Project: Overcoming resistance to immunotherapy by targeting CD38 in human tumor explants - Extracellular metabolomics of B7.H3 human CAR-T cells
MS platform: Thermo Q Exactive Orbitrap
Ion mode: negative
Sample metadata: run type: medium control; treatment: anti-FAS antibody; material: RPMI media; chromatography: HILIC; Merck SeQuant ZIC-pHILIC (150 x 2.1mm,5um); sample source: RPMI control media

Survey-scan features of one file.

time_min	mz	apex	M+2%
0.05	94.980	1.8e7	-
0.07	94.980	1.8e7	-
0.79	94.980	1.5e7	-
1.13	94.981	1.6e7	-
1.62	94.980	1.8e7	-
1.68	283.264	9.6e7	2
1.68	273.126	2.0e7	-
1.68	339.200	7.2e6	5
1.70	255.232	1.7e8	1
1.70	311.168	1.0e8	4
1.70	325.184	4.6e7	5
1.70	279.163	5.4e6	5
1.70	259.111	2.6e6	-
1.72	309.174	2.7e6	19
1.74	297.153	7.9e7	4
1.74	298.942	2.5e7	4
1.74	265.147	1.2e7	4
1.74	281.248	4.6e6	-
1.78	413.197	2.5e6	-
1.80	239.059	2.6e6	-
1.85	199.170	3.8e6	-
1.85	229.054	2.6e6	-
1.87	94.980	1.8e7	-
1.87	215.038	5.5e6	5
1.89	365.118	3.2e6	-
1.93	171.139	1.3e7	-
1.93	367.064	6.4e6	-
1.95	157.123	3.4e7	-
1.95	281.059	4.2e6	-
1.97	201.022	1.4e7	-
1.97	165.041	1.1e7	-
1.97	417.073	6.0e6	-
1.99	498.289	8.1e6	-
2.01	192.049	1.5e9	4
2.01	333.091	1.3e9	4
2.01	289.101	3.6e8	4
2.01	667.191	1.5e8	11
2.01	117.034	1.7e7	-
2.01	230.996	1.5e7	21
2.01	248.989	1.3e7	-
2.01	171.059	1.2e7	-
2.01	689.174	9.6e6	14
2.01	193.048	8.6e6	-
2.01	158.061	8.4e6	-
2.01	74.135	4.8e6	-
2.01	74.133	3.7e6	-
2.03	74.007	9.7e6	-
2.03	114.038	3.2e6	-
2.04	143.107	2.9e7	-
2.04	355.073	5.2e6	-
2.06	641.212	8.1e6	-
2.06	305.096	3.5e6	-
2.06	277.017	3.0e6	-
2.06	199.007	2.6e6	-
2.08	307.112	5.2e7	3
2.08	448.306	5.2e6	5
2.08	351.033	4.4e6	-
2.08	229.134	3.9e6	-
2.08	217.017	3.2e6	-
2.14	187.007	9.2e7	4
2.14	129.092	4.0e7	-
2.14	94.980	2.0e7	-
2.14	425.138	5.4e6	-
2.20	153.023	4.2e7	4
2.20	526.164	2.0e7	3
2.20	350.118	1.8e7	4
2.20	289.119	5.9e6	-
2.20	262.578	4.5e6	-
2.20	680.198	3.8e6	9
2.20	255.113	3.8e6	-
2.20	272.140	3.6e6	-
2.20	129.056	3.6e6	-
2.20	714.182	3.4e6	14
2.20	372.156	2.8e6	-
2.22	115.076	2.0e7	-
2.22	452.095	7.6e6	7
2.31	182.046	4.1e6	-
2.37	135.056	4.2e6	-
2.39	94.980	1.7e7	-
2.43	203.002	1.6e7	4
2.49	172.991	1.2e7	4
2.51	118.904	3.0e6	-
2.51	116.907	3.0e6	-
2.57	94.980	1.8e7	-
2.59	91.022	5.7e6	4
2.74	192.066	3.2e7	-
2.74	371.059	1.9e7	4
2.74	513.154	4.6e6	4
2.92	94.980	2.0e7	-
2.92	188.986	2.0e7	5
2.92	101.061	3.3e6	-
2.96	94.980	1.9e7	-
3.01	94.980	1.9e7	-
3.03	178.051	5.0e7	1
3.03	227.019	2.7e6	-
3.03	134.061	2.6e6	-
3.05	121.040	8.7e6	-
3.11	121.029	3.0e7	-
3.21	353.049	2.5e8	4
3.21	375.031	4.3e6	4
3.21	111.009	4.1e6	-
3.22	176.020	7.2e6	-
3.24	259.045	6.5e6	2
3.28	111.008	1.2e7	1
3.28	117.056	2.5e6	-
3.32	94.980	2.0e7	-
3.50	267.090	4.5e6	5
3.54	183.066	3.0e6	-
3.65	94.980	2.1e7	-
3.67	229.035	5.1e6	-
3.69	107.036	4.7e6	-
3.69	106.041	3.4e6	5
3.75	168.066	1.8e7	1
3.77	150.056	3.6e6	-
3.79	129.019	1.8e7	1
3.79	227.997	2.7e6	-
3.81	111.009	3.2e6	-
3.87	194.049	2.5e6	6
3.92	111.020	6.6e6	-
4.00	289.101	5.6e6	-
4.00	204.066	3.2e6	-
4.08	212.002	2.7e6	-
4.18	103.040	3.1e6	-
4.25	111.009	2.5e6	-
4.29	394.965	2.8e6	9
4.31	103.040	3.4e6	-
4.39	117.034	3.2e6	-
4.39	103.040	2.7e6	-
4.45	288.108	5.3e6	3
4.46	228.126	7.0e7	-
4.46	94.980	2.2e7	4
4.46	117.034	4.2e6	2
4.48	373.084	3.6e6	-
4.54	129.019	2.6e6	-
4.56	326.124	3.7e6	3
4.56	243.080	3.5e6	-
4.64	112.051	3.8e7	-
4.69	196.072	6.0e6	-
4.69	117.034	3.5e6	-
4.71	129.019	6.7e6	-
4.71	73.029	4.0e6	-
4.73	110.976	3.1e6	-
4.77	94.980	2.2e7	-
4.77	229.130	4.8e6	-
4.79	218.103	2.2e7	-
4.79	230.138	4.4e6	-
4.81	307.112	1.8e8	4
4.81	351.102	7.0e6	3
4.81	273.124	4.0e6	-
4.81	194.046	3.6e6	-
4.85	144.066	2.8e6	-
4.87	164.071	2.2e8	-
4.87	229.134	2.6e7	-
4.87	703.214	1.1e7	14
4.87	117.034	3.3e6	-
4.87	101.024	2.5e6	-
4.89	147.045	7.7e6	-
4.89	111.020	3.6e6	-
4.91	174.099	1.8e7	-
4.92	243.062	5.1e6	-
4.94	166.018	2.2e7	4
4.96	112.051	4.1e6	-
4.96	518.127	2.8e6	9
5.00	130.087	6.7e6	-
5.10	89.024	1.4e7	-
5.10	135.031	5.2e6	-
5.10	181.050	4.3e6	-
5.12	71.014	8.0e6	-
5.12	202.108	3.2e6	-
5.14	91.040	1.0e8	-
5.14	89.024	4.2e7	-
5.15	292.140	1.0e7	-
5.17	144.066	2.8e6	-
5.21	71.014	2.2e7	-
5.21	117.036	1.3e7	-
5.21	132.996	1.1e7	-
5.21	116.040	3.1e6	-
5.23	183.087	1.0e7	-
5.25	91.040	3.1e8	1
5.25	92.043	1.0e7	-
5.25	191.073	4.5e6	-
5.25	151.007	4.4e6	5
5.27	117.036	1.3e7	-
5.31	116.040	3.2e6	-
5.33	135.031	1.9e7	-
5.35	137.104	3.7e6	-
5.35	200.056	3.0e6	-
5.38	259.045	3.4e6	-
5.40	94.980	1.9e7	-
5.40	359.062	3.5e6	4
5.42	129.019	3.2e6	-
5.44	147.030	2.4e7	1
5.44	189.057	1.7e7	1
5.44	302.056	2.6e6	-
5.46	303.053	1.0e7	-
5.46	130.092	5.3e6	-
5.48	188.061	3.9e6	-
5.48	251.003	3.3e6	-
5.50	245.047	1.1e7	2
5.50	244.051	3.0e6	43
